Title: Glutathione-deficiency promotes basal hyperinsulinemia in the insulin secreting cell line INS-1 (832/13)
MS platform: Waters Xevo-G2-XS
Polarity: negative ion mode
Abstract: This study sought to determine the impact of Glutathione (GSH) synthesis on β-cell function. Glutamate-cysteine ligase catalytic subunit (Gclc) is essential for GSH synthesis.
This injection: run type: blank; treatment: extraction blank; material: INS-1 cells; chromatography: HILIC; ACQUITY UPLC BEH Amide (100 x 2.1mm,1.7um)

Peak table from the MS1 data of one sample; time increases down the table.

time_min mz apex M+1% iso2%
5.78 191.047 4.9e3 21 -
5.78 424.118 4.1e3 - -
5.79 209.060 4.5e4 - -
5.79 164.037 2.7e4 - -
5.79 338.062 2.1e4 - -
5.79 469.144 8.6e3 35 22
5.79 335.088 8.6e3 - -
5.79 529.161 8.5e3 - -
5.79 513.165 6.0e3 - -
5.79 425.121 5.0e3 44 19
5.79 154.946 2.4e4 - -
5.79 196.993 1.5e4 15 10
5.79 398.121 6.2e3 26 -
5.79 440.111 5.1e3 27 -
5.79 208.049 4.9e3 - -
5.79 290.087 4.4e3 - -
5.79 311.043 3.8e3 - -
5.80 165.018 1.1e4 - -
5.80 173.080 5.3e3 - -
5.80 121.028 5.0e3 - -
5.80 355.117 1.9e4 - -
5.80 421.134 1.7e4 23 -
5.80 235.077 4.9e3 - -
5.81 487.175 2.0e4 20 6
5.81 361.115 1.5e4 16 -
5.81 340.122 6.1e3 - -
5.81 446.174 5.9e3 28 -
5.81 217.109 3.9e3 - -
5.81 248.970 1.2e4 - -
5.81 203.020 4.7e3 - -
5.81 356.141 3.7e3 - -
5.82 167.043 1.8e4 - -
5.82 370.156 3.6e3 - -
5.82 563.166 4.8e3 - -
5.82 335.093 3.8e3 - -
5.82 287.122 3.7e3 - -
5.83 395.114 1.3e4 - -
5.83 296.085 7.4e3 - -
5.83 297.139 4.1e3 - -
5.83 731.217 3.8e3 - -
5.83 406.144 6.6e3 - -
5.83 438.274 3.7e3 - -
5.84 314.288 4.3e4 - -
5.84 649.215 1.8e4 21 6
5.84 359.123 1.1e4 19 -
5.84 239.087 1.0e4 13 -
5.84 985.325 8.3e3 40 13
5.84 125.035 6.9e3 - -
5.84 269.219 5.0e3 - -
5.84 237.248 4.6e3 - -
5.84 145.859 4.2e4 - -
5.84 145.397 1.6e4 - -
5.84 101.071 1.3e4 - -
5.84 118.040 1.3e4 - -
5.84 127.310 1.2e4 - -
5.84 985.316 9.3e3 36 12
5.84 329.085 7.0e3 - -
5.84 333.086 6.6e3 - -
5.84 125.033 6.4e3 - -
5.84 84.044 5.8e3 - -
5.84 295.100 3.8e3 - -
5.85 817.264 1.7e4 32 7
5.85 221.092 1.2e4 16 -
5.85 433.131 6.3e3 36 -
5.85 1153.372 5.8e3 47 20
5.86 167.995 5.4e3 - -
5.87 508.195 7.5e3 30 -
5.87 405.141 4.7e4 - -
5.87 460.188 4.5e3 29 -
5.88 217.061 6.9e3 - -
5.88 268.132 4.1e3 - -
5.89 186.037 4.7e3 - -
5.89 74.023 3.6e3 - -
5.89 104.034 4.3e4 4 1
5.89 270.167 9.9e3 - -
5.89 423.255 4.1e3 - -
5.91 302.107 4.0e3 - -
5.92 303.111 2.0e4 11 -
5.92 299.096 1.0e4 15 7
5.92 248.973 1.3e4 - -
5.92 93.044 6.1e3 - -
5.93 110.071 3.7e3 - -
5.93 136.050 4.4e3 - -
5.94 160.080 4.9e3 - -
5.94 137.034 7.5e3 - -
5.94 328.132 4.2e3 - -
5.96 331.114 4.2e4 14 3
5.97 358.122 3.3e4 - -
5.97 481.192 4.8e3 - -
5.98 248.970 1.2e4 - -
5.98 248.063 1.2e4 - -
5.99 190.071 2.2e4 8 -
5.99 118.049 1.8e4 - -
5.99 166.061 1.2e4 - -
5.99 188.043 6.4e3 - -
5.99 355.114 6.1e3 - -
5.99 379.123 5.5e3 28 -
5.99 248.066 1.1e4 - -
5.99 293.086 3.7e3 - -
6.00 367.122 1.4e4 18 -
6.00 107.046 7.4e3 14 -
6.00 239.040 2.6e4 - -
6.01 414.142 1.1e4 - -
6.01 288.087 3.7e3 - -
6.01 172.956 2.6e4 - -
6.01 154.946 1.6e4 - -
6.01 196.993 1.0e4 14 -
6.01 232.925 7.0e3 - -
6.01 275.049 4.5e3 - -
6.02 305.098 1.0e4 20 -
6.02 167.064 6.3e3 - -
6.02 328.111 2.4e4 15 -
6.02 249.103 7.9e3 - -
6.02 398.121 4.3e3 - -
6.03 328.115 2.7e4 - -
6.03 337.114 1.9e4 - -
6.03 469.154 1.4e4 23 7
6.03 242.079 1.0e4 - -
6.03 407.130 9.0e3 19 -
6.03 316.116 5.6e3 - -
6.03 337.110 1.9e4 - -
6.03 421.146 5.7e3 - -
6.04 187.107 4.7e3 - -
6.04 373.122 2.4e4 14 4
6.04 463.372 7.7e3 - -
6.05 493.164 2.8e4 18 5
6.05 583.638 1.2e4 20 -
6.05 302.086 6.9e3 13 -
6.05 480.188 6.4e3 - -
6.05 605.178 6.1e3 22 10
6.05 200.091 4.7e3 - -
6.05 349.160 3.8e3 - -
6.05 160.290 3.2e4 - -
6.05 116.034 2.9e4 5 -
6.05 218.067 2.5e4 9 -
6.05 1189.387 1.9e4 41 15
6.05 348.089 1.2e4 - -
6.05 518.201 1.0e4 - -
6.05 766.251 9.4e3 38 -
6.05 98.059 8.5e3 7 -
6.05 569.197 5.9e3 - -
6.05 262.091 4.0e3 - -
6.06 583.753 5.6e3 - -
6.06 599.171 5.2e3 27 13
6.06 665.199 4.3e3 29 -
6.08 338.062 3.7e3 - -
6.09 448.153 4.0e4 - -
6.09 540.184 1.7e4 23 10
6.09 337.110 1.2e4 - -
6.10 337.114 1.4e4 - -
6.10 328.111 1.2e4 17 -
6.10 420.141 7.6e3 - -
6.10 421.140 5.1e3 26 -
6.10 457.154 4.2e4 19 5
6.10 245.038 1.3e4 10 -
6.10 476.185 6.5e3 24 -
6.12 173.091 4.7e3 - -
6.12 255.232 7.4e3 - -
6.13 359.124 7.2e3 26 -
6.15 255.146 9.6e3 - -
6.15 313.112 6.6e3 - -
6.15 319.109 3.9e3 - -
6.15 239.078 4.6e4 10 -
6.15 322.112 1.3e4 18 -
6.15 215.030 8.5e3 - -
6.15 331.113 8.1e3 20 -
6.16 161.045 1.6e4 - -
6.16 221.013 8.0e3 - -
6.16 225.061 7.1e3 - -
6.17 681.242 4.6e3 - -
6.17 546.201 3.7e3 31 -
6.18 366.107 1.2e4 - -
6.18 463.132 7.1e3 - -
6.18 254.199 6.1e3 - -
6.18 258.108 1.6e4 12 -
6.18 255.202 9.3e3 - -
6.19 248.973 1.3e4 - -
6.19 218.064 5.5e3 - -
6.20 156.011 4.2e3 - -
6.21 227.115 9.3e3 12 -
6.21 230.037 1.3e4 - -
6.21 221.028 3.6e3 - -
6.22 292.891 5.7e3 - -
6.22 256.962 4.4e3 - -
6.22 522.189 3.7e3 - -
6.23 248.970 1.2e4 - -
6.23 162.029 5.9e3 - -
6.23 196.993 2.5e4 - -
6.23 232.925 2.0e4 - -
6.23 239.040 2.0e4 - -
6.23 322.068 1.2e4 - -
6.23 406.151 8.6e3 23 -
6.23 173.956 5.4e3 - -
6.23 405.142 5.0e3 - -
6.23 174.954 4.8e3 - -
6.23 256.958 4.6e3 - -
6.24 154.946 3.5e4 - -
6.25 255.232 7.6e3 21 -
6.25 398.121 8.9e3 - -
6.26 280.101 4.9e4 - -
